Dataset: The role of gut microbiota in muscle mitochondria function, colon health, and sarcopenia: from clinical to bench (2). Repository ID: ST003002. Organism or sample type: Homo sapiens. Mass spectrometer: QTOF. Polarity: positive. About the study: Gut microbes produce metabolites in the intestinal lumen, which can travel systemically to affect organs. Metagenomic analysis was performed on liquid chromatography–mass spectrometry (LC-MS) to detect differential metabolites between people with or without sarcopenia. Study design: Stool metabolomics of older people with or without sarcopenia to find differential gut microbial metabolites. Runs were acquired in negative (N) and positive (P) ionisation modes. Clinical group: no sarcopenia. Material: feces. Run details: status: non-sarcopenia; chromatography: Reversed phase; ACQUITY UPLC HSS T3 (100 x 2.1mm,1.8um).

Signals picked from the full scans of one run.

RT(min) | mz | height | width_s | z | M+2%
5.59 | 920.791 | 5.3e2 | 2 | - | -
5.59 | 744.469 | 4.7e2 | 2 | - | -
5.59 | 738.236 | 4.3e2 | 2 | - | -
5.59 | 731.235 | 4.2e2 | 2 | - | -
5.59 | 624.715 | 3.8e2 | 2 | - | -
5.59 | 907.031 | 3.6e2 | 2 | - | -
5.59 | 741.231 | 3.6e2 | 2 | - | -
5.59 | 920.541 | 3.5e2 | 2 | 2 | -
5.59 | 736.254 | 1.6e3 | 3 | - | -
5.59 | 744.860 | 1.4e3 | 3 | - | -
5.59 | 745.059 | 1.4e3 | 3 | - | -
5.59 | 925.324 | 1.3e3 | 3 | 2 | -
5.59 | 737.046 | 1.3e3 | 3 | - | -
5.59 | 745.851 | 1.2e3 | 3 | - | -
5.59 | 936.331 | 1.1e3 | 3 | 2 | -
5.59 | 744.068 | 1.1e3 | 3 | - | -
5.59 | 744.661 | 1.0e3 | 3 | - | -
5.59 | 746.051 | 1.0e3 | 3 | - | -
5.59 | 927.804 | 9.9e2 | 3 | 2 | -
5.59 | 743.869 | 9.8e2 | 3 | - | -
5.59 | 926.316 | 9.2e2 | 3 | 1 | 70
5.59 | 752.874 | 8.9e2 | 3 | - | -
5.59 | 744.269 | 7.9e2 | 3 | - | -
5.59 | 624.548 | 7.9e2 | 1 | - | -
5.59 | 925.072 | 7.7e2 | 2 | 2 | -
5.59 | 746.251 | 7.5e2 | 3 | - | -
5.59 | 475.231 | 7.3e2 | 3 | - | -
5.59 | 745.462 | 6.5e2 | 3 | - | -
5.59 | 749.046 | 5.8e2 | 2 | - | -
5.59 | 738.039 | 5.7e2 | 3 | - | -
5.59 | 932.047 | 5.5e2 | 2 | - | -
5.59 | 755.846 | 5.3e2 | 3 | - | -
5.59 | 749.245 | 5.3e2 | 2 | - | -
5.59 | 757.652 | 5.1e2 | 2 | - | -
5.59 | 746.452 | 4.9e2 | 2 | - | -
5.59 | 747.043 | 4.9e2 | 2 | - | -
5.59 | 748.250 | 4.7e2 | 2 | - | -
5.59 | 930.555 | 4.5e2 | 3 | 2 | -
5.59 | 748.051 | 4.5e2 | 2 | - | -
5.59 | 755.450 | 4.5e2 | 2 | - | -
